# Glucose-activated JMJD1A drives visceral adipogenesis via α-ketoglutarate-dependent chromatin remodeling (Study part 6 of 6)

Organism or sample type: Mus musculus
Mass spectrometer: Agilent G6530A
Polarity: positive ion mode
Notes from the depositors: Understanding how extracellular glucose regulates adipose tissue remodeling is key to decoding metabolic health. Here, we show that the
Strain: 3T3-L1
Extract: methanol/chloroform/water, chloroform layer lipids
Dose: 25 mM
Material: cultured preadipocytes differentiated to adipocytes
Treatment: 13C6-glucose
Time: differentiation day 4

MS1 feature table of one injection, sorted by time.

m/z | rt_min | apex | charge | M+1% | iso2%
539.467 | 10.90 | 4.7e2 | 1 | 46 | -
1463.086 | 10.90 | 3.8e2 | - | - | -
689.528 | 10.92 | 1.0e3 | 1 | 39 | -
285.242 | 10.92 | 8.4e2 | - | - | -
565.521 | 10.92 | 5.6e2 | 1 | 44 | 98
924.012 | 10.92 | 4.2e2 | - | - | -
563.515 | 10.93 | 6.1e2 | - | - | -
241.171 | 10.93 | 3.2e2 | - | - | -
558.498 | 10.94 | 7.3e2 | - | - | -
219.179 | 10.94 | 3.1e2 | - | - | -
1562.137 | 10.94 | 3.0e2 | - | - | -
754.569 | 10.95 | 4.4e2 | - | - | -
562.511 | 10.95 | 3.9e2 | - | - | -
235.168 | 10.95 | 3.1e2 | - | - | -
860.610 | 10.95 | 3.0e2 | 1 | 53 | -
1494.083 | 10.96 | 8.9e2 | 1 | 96 | 51
172.148 | 10.96 | 6.2e2 | - | - | -
313.272 | 10.96 | 3.6e2 | - | - | -
1530.139 | 10.96 | 3.6e2 | 1 | 76 | -
542.475 | 10.96 | 3.1e2 | - | - | -
808.629 | 10.97 | 4.7e2 | - | - | -
809.643 | 10.98 | 5.2e2 | - | - | -
1462.083 | 10.98 | 3.6e2 | - | - | -
188.130 | 10.98 | 3.5e2 | - | - | -
286.239 | 10.98 | 3.4e2 | - | - | -
730.552 | 10.98 | 2.9e2 | - | - | -
312.327 | 10.99 | 5.4e2 | - | - | -
1531.140 | 10.99 | 3.6e2 | - | - | -
603.532 | 10.99 | 3.2e2 | - | - | -
757.582 | 10.99 | 3.2e2 | - | - | -
133.086 | 10.99 | 3.0e2 | - | - | -
766.546 | 11.00 | 3.7e2 | - | - | -
297.244 | 11.00 | 3.0e2 | - | - | -
1488.094 | 11.02 | 8.0e2 | 1 | 72 | 34
127.148 | 11.02 | 4.0e2 | - | - | -
163.133 | 11.02 | 3.3e2 | - | - | -
472.436 | 11.02 | 3.3e2 | - | - | -
127.110 | 11.03 | 3.0e2 | - | - | -
1519.131 | 11.04 | 4.1e2 | 1 | 110 | -
225.133 | 11.04 | 3.0e2 | - | - | -
155.109 | 11.04 | 3.0e2 | - | - | -
142.125 | 11.05 | 2.8e2 | - | - | -
1518.140 | 11.06 | 4.9e2 | 1 | 97 | -
706.540 | 11.06 | 3.4e2 | - | - | -
528.477 | 11.06 | 3.3e2 | - | - | -
414.298 | 11.06 | 3.3e2 | - | - | -
107.070 | 11.06 | 3.2e2 | - | - | -
780.615 | 11.07 | 1.1e3 | 1 | 50 | 57
546.523 | 11.07 | 7.0e2 | 1 | 49 | -
1521.144 | 11.07 | 3.4e2 | - | - | -
428.378 | 11.07 | 3.1e2 | - | - | -
795.586 | 11.08 | 1.2e3 | - | - | -
727.543 | 11.08 | 1.2e3 | - | - | -
759.596 | 11.08 | 3.5e2 | - | - | -
740.543 | 11.08 | 3.0e2 | - | - | -
530.486 | 11.08 | 2.9e2 | - | - | -
565.533 | 11.09 | 4.7e2 | - | - | -
261.149 | 11.09 | 3.2e2 | - | - | -
129.101 | 11.11 | 8.1e2 | - | - | -
372.252 | 11.11 | 4.0e2 | - | - | -
839.616 | 11.11 | 3.1e2 | 1 | 55 | -
714.543 | 11.13 | 1.2e3 | 1 | 55 | -
596.490 | 11.13 | 1.2e3 | - | - | -
1520.151 | 11.13 | 3.3e2 | - | - | -
564.533 | 11.14 | 6.1e2 | - | - | -
255.231 | 11.14 | 4.7e2 | - | - | -
854.057 | 11.14 | 4.1e2 | - | - | -
728.552 | 11.14 | 3.5e2 | - | - | -
784.608 | 11.14 | 3.1e2 | - | - | -
124.095 | 11.15 | 3.3e2 | - | - | -
313.267 | 11.16 | 4.5e2 | - | - | -
369.350 | 11.16 | 3.0e2 | - | - | -
797.635 | 11.17 | 7.5e2 | - | - | -
365.360 | 11.17 | 5.0e2 | - | - | -
597.494 | 11.17 | 4.9e2 | - | - | -
225.137 | 11.17 | 4.1e2 | - | - | -
367.358 | 11.17 | 4.0e2 | - | - | -
540.534 | 11.18 | 7.6e2 | 1 | 43 | -
597.551 | 11.18 | 5.2e2 | 1 | 40 | -
111.092 | 11.18 | 4.9e2 | - | - | -
367.363 | 11.18 | 4.6e2 | - | - | -
614.544 | 11.18 | 3.8e2 | - | - | -
163.134 | 11.18 | 3.4e2 | - | - | -
112.077 | 11.18 | 3.2e2 | - | - | -
542.541 | 11.18 | 2.9e2 | - | - | -
593.544 | 11.19 | 1.2e3 | 1 | 48 | 73
596.501 | 11.19 | 1.0e3 | - | - | -
609.520 | 11.19 | 5.2e2 | - | - | -
1512.099 | 11.19 | 4.0e2 | 1 | 97 | -
626.519 | 11.19 | 2.9e2 | - | - | -
568.491 | 11.20 | 8.2e2 | 1 | 39 | 32
610.532 | 11.20 | 6.2e2 | 1 | 55 | -
312.321 | 11.20 | 6.0e2 | - | - | -
448.289 | 11.20 | 3.6e2 | - | - | -
565.485 | 11.21 | 1.1e3 | 1 | 41 | -
797.635 | 11.21 | 7.5e2 | - | - | -
676.527 | 11.21 | 5.6e2 | 1 | 47 | -
1514.135 | 11.21 | 5.3e2 | - | - | -
252.189 | 11.23 | 7.6e2 | - | - | -
269.213 | 11.23 | 5.7e2 | - | - | -
597.507 | 11.23 | 5.4e2 | - | - | -
790.532 | 11.23 | 3.9e2 | - | - | -
599.536 | 11.23 | 3.9e2 | 1 | 58 | -
1518.083 | 11.23 | 3.3e2 | 1 | 76 | -
693.997 | 11.23 | 3.0e2 | - | - | -
1536.096 | 11.24 | 1.1e3 | 1 | 90 | 42
612.531 | 11.24 | 4.0e2 | - | - | -
551.491 | 11.24 | 3.4e2 | - | - | -
297.238 | 11.24 | 3.0e2 | - | - | -
366.372 | 11.25 | 6.8e2 | - | - | -
544.494 | 11.25 | 5.7e2 | 1 | 24 | -
114.109 | 11.25 | 4.7e2 | - | - | -
142.122 | 11.26 | 5.8e2 | - | - | -
414.303 | 11.26 | 4.5e2 | - | - | -
740.547 | 11.26 | 2.9e2 | - | - | -
281.211 | 11.27 | 4.4e2 | - | - | -
393.290 | 11.28 | 3.6e2 | - | - | -
150.025 | 11.28 | 3.3e2 | - | - | -
107.071 | 11.28 | 3.2e2 | - | - | -
824.613 | 11.29 | 3.8e2 | - | - | -
754.564 | 11.29 | 3.0e2 | - | - | -
436.341 | 11.30 | 6.7e2 | - | - | -
549.485 | 11.30 | 4.4e2 | - | - | -
237.182 | 11.30 | 3.4e2 | - | - | -
846.622 | 11.31 | 5.0e2 | 1 | 73 | -
778.577 | 11.32 | 3.9e2 | 1 | 44 | -
854.061 | 11.32 | 3.7e2 | - | - | -
280.162 | 11.32 | 3.5e2 | - | - | -
252.186 | 11.34 | 7.4e2 | - | - | -
109.073 | 11.34 | 3.0e2 | - | - | -
777.560 | 11.35 | 7.1e2 | - | - | -
562.534 | 11.36 | 3.5e2 | - | - | -
790.605 | 11.36 | 2.9e2 | - | - | -
129.101 | 11.38 | 8.2e2 | - | - | -
111.089 | 11.38 | 4.7e2 | - | - | -
1074.060 | 11.38 | 3.9e2 | 1 | 57 | -
387.274 | 11.38 | 3.4e2 | - | - | -
554.492 | 11.38 | 3.2e2 | - | - | -
757.550 | 11.38 | 2.9e2 | - | - | -
798.624 | 11.39 | 5.0e2 | 1 | 26 | -
225.133 | 11.39 | 4.9e2 | - | - | -
558.506 | 11.39 | 2.8e2 | - | - | -
581.569 | 11.40 | 7.1e2 | - | - | -
756.554 | 11.40 | 6.3e2 | 1 | 59 | -
735.578 | 11.40 | 3.3e2 | - | - | -
282.280 | 11.40 | 2.9e2 | - | - | -
596.592 | 11.41 | 3.1e2 | - | - | -
568.574 | 11.41 | 2.9e2 | - | - | -
818.602 | 11.42 | 8.7e2 | 1 | 45 | -
766.605 | 11.42 | 5.8e2 | 1 | 52 | -
510.457 | 11.42 | 3.8e2 | - | - | -
312.325 | 11.45 | 5.9e2 | - | - | -
122.097 | 11.45 | 3.8e2 | - | - | -
448.284 | 11.45 | 3.8e2 | - | - | -
269.219 | 11.45 | 3.5e2 | - | - | -
848.764 | 11.45 | 3.1e2 | - | - | -
509.456 | 11.46 | 8.5e2 | - | - | -
183.089 | 11.46 | 3.8e2 | - | - | -
1496.095 | 11.46 | 3.0e2 | 1 | 96 | -
365.363 | 11.47 | 4.0e2 | - | - | -
314.270 | 11.47 | 3.8e2 | - | - | -
659.535 | 11.47 | 3.4e2 | - | - | -
656.522 | 11.47 | 3.4e2 | - | - | -
297.244 | 11.47 | 3.3e2 | - | - | -
207.162 | 11.48 | 3.9e2 | - | - | -
724.522 | 11.48 | 3.8e2 | 1 | 51 | -
105.069 | 11.48 | 3.2e2 | - | - | -
1404.072 | 11.49 | 8.9e2 | - | - | -
584.499 | 11.49 | 6.4e2 | - | - | -
1428.067 | 11.49 | 5.7e2 | 1 | 84 | -
821.621 | 11.50 | 7.9e2 | - | - | -
586.516 | 11.50 | 4.7e2 | - | - | -
280.159 | 11.50 | 4.3e2 | - | - | -
428.381 | 11.50 | 3.8e2 | - | - | -
784.598 | 11.50 | 3.8e2 | - | - | -
225.136 | 11.50 | 3.7e2 | - | - | -
735.585 | 11.50 | 3.1e2 | - | - | -
424.261 | 11.50 | 3.0e2 | - | - | -
133.086 | 11.51 | 2.9e2 | - | - | -
1405.077 | 11.52 | 7.2e2 | 1 | 62 | 24
252.190 | 11.52 | 7.0e2 | - | - | -
706.558 | 11.52 | 4.0e2 | 1 | 48 | -
185.115 | 11.52 | 3.0e2 | - | - | -
404.235 | 11.52 | 3.0e2 | - | - | -
448.291 | 11.52 | 2.9e2 | - | - | -
820.617 | 11.53 | 1.0e3 | - | - | -
130.157 | 11.53 | 8.7e2 | - | - | -
237.181 | 11.53 | 4.3e2 | - | - | -
693.988 | 11.53 | 3.4e2 | - | - | -
144.102 | 11.53 | 2.9e2 | - | - | -
758.583 | 11.55 | 9.4e2 | - | - | -
782.583 | 11.55 | 4.3e2 | - | - | -
393.290 | 11.55 | 4.2e2 | - | - | -
480.548 | 11.55 | 3.8e2 | - | - | -
299.255 | 11.55 | 3.5e2 | - | - | -
107.069 | 11.55 | 2.9e2 | - | - | -
718.546 | 11.55 | 2.9e2 | - | - | -
575.525 | 11.56 | 9.3e2 | 1 | 50 | -
372.256 | 11.56 | 4.4e2 | - | - | -
386.271 | 11.57 | 1.0e3 | - | - | -
577.532 | 11.57 | 7.3e2 | 1 | 53 | 73
299.257 | 11.57 | 4.9e2 | - | - | -
581.547 | 11.57 | 4.3e2 | - | - | -
114.106 | 11.57 | 4.1e2 | - | - | -
219.175 | 11.57 | 4.0e2 | - | - | -
111.091 | 11.57 | 3.8e2 | - | - | -
553.482 | 11.57 | 3.5e2 | - | - | -
281.211 | 11.57 | 3.5e2 | - | - | -
185.118 | 11.57 | 2.9e2 | - | - | -
365.356 | 11.58 | 3.7e2 | - | - | -
302.267 | 11.58 | 3.4e2 | - | - | -
556.493 | 11.58 | 3.1e2 | - | - | -
420.233 | 11.58 | 3.0e2 | - | - | -
155.072 | 11.58 | 2.8e2 | - | - | -
705.557 | 11.59 | 1.1e3 | - | - | -
116.106 | 11.59 | 6.2e2 | - | - | -
1490.145 | 11.59 | 6.0e2 | 1 | 70 | 54
489.395 | 11.59 | 2.8e2 | - | - | -
802.572 | 11.60 | 4.8e2 | 1 | 42 | -
261.152 | 11.60 | 4.1e2 | - | - | -
225.131 | 11.60 | 3.8e2 | - | - | -
235.169 | 11.60 | 3.7e2 | - | - | -
1541.164 | 11.62 | 4.4e2 | - | - | -
824.655 | 11.62 | 4.2e2 | - | - | -
188.130 | 11.62 | 4.1e2 | - | - | -
311.254 | 11.62 | 3.2e2 | - | - | -
130.160 | 11.63 | 1.2e3 | - | - | -
862.626 | 11.63 | 4.0e2 | - | - | -
312.329 | 11.66 | 5.2e2 | - | - | -
282.276 | 11.66 | 3.0e2 | - | - | -
255.232 | 11.67 | 3.0e2 | - | - | -
810.596 | 11.68 | 6.7e2 | 1 | 49 | -
116.110 | 11.68 | 3.9e2 | - | - | -
854.055 | 11.68 | 3.9e2 | - | - | -
1558.169 | 11.69 | 2.9e2 | 1 | 92 | -
793.628 | 11.70 | 1.2e3 | - | - | -
1580.227 | 11.70 | 3.2e2 | 1 | 50 | -
124.094 | 11.70 | 2.8e2 | - | - | -
1542.167 | 11.71 | 3.2e2 | 1 | 49 | -
720.556 | 11.72 | 6.4e2 | 1 | 47 | -
1540.159 | 11.72 | 6.2e2 | - | - | -
248.167 | 11.72 | 4.2e2 | - | - | -
101.108 | 11.73 | 6.8e2 | - | - | -
453.485 | 11.73 | 6.0e2 | - | - | -
777.611 | 11.73 | 3.9e2 | - | - | -
801.612 | 11.73 | 3.3e2 | - | - | -
1600.226 | 11.73 | 2.8e2 | 1 | 88 | 89
225.133 | 11.74 | 4.2e2 | - | - | -
437.344 | 11.74 | 2.8e2 | - | - | -
239.151 | 11.76 | 2.9e2 | - | - | -
1516.158 | 11.77 | 1.0e3 | 1 | 104 | -
252.190 | 11.77 | 6.7e2 | - | - | -
755.571 | 11.77 | 3.6e2 | - | - | -
297.244 | 11.77 | 3.5e2 | - | - | -
339.345 | 11.78 | 4.9e2 | - | - | -
185.116 | 11.78 | 3.1e2 | - | - | -
207.160 | 11.79 | 4.2e2 | - | - | -
731.567 | 11.80 | 5.8e2 | - | - | -
799.631 | 11.80 | 3.1e2 | - | - | -
821.610 | 11.81 | 3.2e2 | - | - | -
741.559 | 11.82 | 4.0e2 | - | - | -
1564.157 | 11.82 | 2.9e2 | - | - | -
252.186 | 11.83 | 8.5e2 | - | - | -
538.482 | 11.83 | 7.8e2 | 1 | 39 | 19
261.149 | 11.83 | 3.6e2 | - | - | -
731.573 | 11.84 | 4.9e2 | - | - | -
237.183 | 11.84 | 4.1e2 | - | - | -
241.217 | 11.84 | 3.0e2 | - | - | -
758.593 | 11.86 | 7.5e2 | - | - | -
740.556 | 11.86 | 5.4e2 | - | - | -
269.213 | 11.86 | 4.5e2 | - | - | -
112.077 | 11.86 | 2.9e2 | - | - | -
114.092 | 11.86 | 2.9e2 | - | - | -
114.108 | 11.87 | 4.6e2 | - | - | -
284.295 | 11.88 | 6.9e2 | - | - | -
366.372 | 11.88 | 6.8e2 | - | - | -
821.624 | 11.88 | 3.7e2 | - | - | -
280.160 | 11.91 | 4.0e2 | - | - | -
111.091 | 11.91 | 3.9e2 | - | - | -
128.108 | 11.91 | 3.4e2 | - | - | -
101.068 | 11.91 | 3.2e2 | - | - | -
249.207 | 11.91 | 2.9e2 | - | - | -
235.167 | 11.91 | 2.9e2 | - | - | -
599.531 | 11.92 | 1.1e3 | 1 | 56 | 33
611.515 | 11.92 | 5.2e2 | - | - | -
209.202 | 11.92 | 4.0e2 | - | - | -
219.175 | 11.92 | 3.4e2 | - | - | -
252.190 | 11.94 | 6.8e2 | - | - | -
794.588 | 11.94 | 4.4e2 | - | - | -
782.578 | 11.94 | 3.4e2 | 1 | 53 | -
614.523 | 11.94 | 3.1e2 | - | - | -
107.070 | 11.94 | 2.8e2 | - | - | -
761.595 | 11.96 | 9.7e2 | - | - | -
738.623 | 11.96 | 4.4e2 | 1 | 58 | -
739.630 | 11.96 | 3.4e2 | - | - | -
313.272 | 11.97 | 1.0e3 | - | - | -
756.632 | 11.97 | 8.8e2 | 1 | 53 | -
771.568 | 11.97 | 4.7e2 | - | - | -
613.516 | 11.97 | 4.5e2 | - | - | -
541.479 | 11.97 | 3.9e2 | - | - | -
448.287 | 11.97 | 3.8e2 | - | - | -
253.182 | 11.97 | 3.4e2 | - | - | -
285.242 | 11.98 | 9.5e2 | - | - | -
561.518 | 11.98 | 8.7e2 | 1 | 41 | -
817.640 | 11.98 | 4.7e2 | 1 | 35 | -
281.213 | 11.98 | 4.6e2 | - | - | -
122.097 | 11.99 | 4.1e2 | - | - | -
823.636 | 11.99 | 3.9e2 | - | - | -
428.381 | 11.99 | 3.2e2 | - | - | -
848.658 | 11.99 | 3.2e2 | - | - | -
288.252 | 11.99 | 3.0e2 | - | - | -
314.271 | 12.00 | 3.5e2 | - | - | -
563.528 | 12.00 | 3.1e2 | - | - | -
572.496 | 12.01 | 3.6e2 | - | - | -
316.280 | 12.01 | 3.3e2 | - | - | -
174.127 | 12.02 | 5.3e2 | - | - | -
733.553 | 12.02 | 3.7e2 | - | - | -
854.066 | 12.03 | 4.0e2 | - | - | -
237.181 | 12.03 | 3.0e2 | - | - | -
187.128 | 12.04 | 9.1e2 | - | - | -
372.256 | 12.05 | 4.2e2 | - | - | -
241.175 | 12.05 | 3.1e2 | - | - | -
414.303 | 12.07 | 5.4e2 | - | - | -
762.591 | 12.07 | 4.6e2 | - | - | -
750.569 | 12.07 | 3.5e2 | 1 | 42 | -
248.164 | 12.08 | 4.1e2 | - | - | -
109.101 | 12.08 | 3.0e2 | - | - | -
255.231 | 12.08 | 2.9e2 | - | - | -
1498.113 | 12.09 | 6.5e2 | 1 | 112 | -
114.109 | 12.09 | 4.0e2 | - | - | -
163.134 | 12.09 | 3.2e2 | - | - | -
1516.126 | 12.09 | 3.2e2 | - | - | -
734.568 | 12.09 | 3.0e2 | 1 | 56 | -
111.116 | 12.09 | 2.8e2 | - | - | -
114.091 | 12.09 | 2.8e2 | - | - | -
1492.123 | 12.10 | 1.1e3 | 1 | 100 | 44
755.566 | 12.10 | 4.9e2 | - | - | -
605.547 | 12.11 | 6.7e2 | 1 | 50 | -
219.176 | 12.11 | 3.2e2 | - | - | -
566.549 | 12.12 | 9.2e2 | 1 | 48 | -
786.608 | 12.12 | 6.6e2 | 1 | 56 | -
100.111 | 12.12 | 5.6e2 | - | - | -
562.495 | 12.12 | 3.4e2 | - | - | -
826.631 | 12.12 | 3.4e2 | - | - | -
551.549 | 12.13 | 4.6e2 | 1 | 56 | -
758.577 | 12.13 | 3.6e2 | - | - | -
133.087 | 12.13 | 2.8e2 | - | - | -
150.025 | 12.14 | 3.5e2 | - | - | -
693.991 | 12.14 | 3.4e2 | - | - | -
107.074 | 12.14 | 2.8e2 | - | - | -
561.491 | 12.15 | 6.7e2 | - | - | -
768.554 | 12.15 | 4.7e2 | - | - | -
114.109 | 12.17 | 3.8e2 | - | - | -
207.158 | 12.17 | 3.6e2 | - | - | -
127.112 | 12.17 | 3.2e2 | - | - | -
774.640 | 12.18 | 7.0e2 | - | - | -
365.359 | 12.18 | 4.2e2 | - | - | -
114.092 | 12.19 | 3.4e2 | - | - | -
366.370 | 12.20 | 6.5e2 | - | - | -
116.106 | 12.20 | 4.5e2 | - | - | -
564.497 | 12.20 | 3.5e2 | - | - | -
174.129 | 12.21 | 5.8e2 | - | - | -
280.164 | 12.21 | 4.1e2 | - | - | -
528.489 | 12.21 | 3.7e2 | - | - | -
801.671 | 12.22 | 5.4e2 | - | - | -
249.203 | 12.22 | 3.0e2 | - | - | -
741.562 | 12.23 | 3.4e2 | - | - | -
393.295 | 12.23 | 3.0e2 | - | - | -
526.480 | 12.24 | 1.1e3 | 1 | 40 | -
717.561 | 12.24 | 6.1e2 | 1 | 74 | -
203.122 | 12.25 | 2.8e2 | - | - | -
740.557 | 12.26 | 6.6e2 | - | - | -
269.217 | 12.26 | 3.6e2 | - | - | -
426.366 | 12.28 | 5.4e2 | - | - | -
601.524 | 12.28 | 4.1e2 | - | - | -
281.209 | 12.28 | 3.4e2 | - | - | -
396.355 | 12.28 | 2.9e2 | - | - | -
237.183 | 12.29 | 3.9e2 | - | - | -
854.058 | 12.29 | 3.8e2 | - | - | -
716.555 | 12.30 | 1.2e3 | - | - | -
798.618 | 12.31 | 9.3e2 | - | - | -
467.499 | 12.32 | 4.3e2 | - | - | -
570.504 | 12.34 | 5.6e2 | 1 | 53 | -
553.498 | 12.34 | 5.0e2 | - | - | -
285.241 | 12.34 | 3.5e2 | - | - | -
282.277 | 12.34 | 3.4e2 | - | - | -
780.585 | 12.35 | 8.8e2 | - | - | -
174.125 | 12.35 | 6.1e2 | - | - | -
611.535 | 12.35 | 5.8e2 | - | - | -
570.511 | 12.35 | 5.4e2 | 1 | 55 | -
790.611 | 12.35 | 5.4e2 | - | - | -
684.557 | 12.35 | 4.6e2 | - | - | -
248.163 | 12.35 | 3.1e2 | - | - | -
205.143 | 12.35 | 3.0e2 | - | - | -
600.570 | 12.35 | 2.9e2 | - | - | -
199.169 | 12.35 | 2.8e2 | - | - | -
612.549 | 12.36 | 8.8e2 | - | - | -
628.528 | 12.36 | 4.6e2 | - | - | -
188.131 | 12.36 | 4.0e2 | - | - | -
133.088 | 12.36 | 3.1e2 | - | - | -
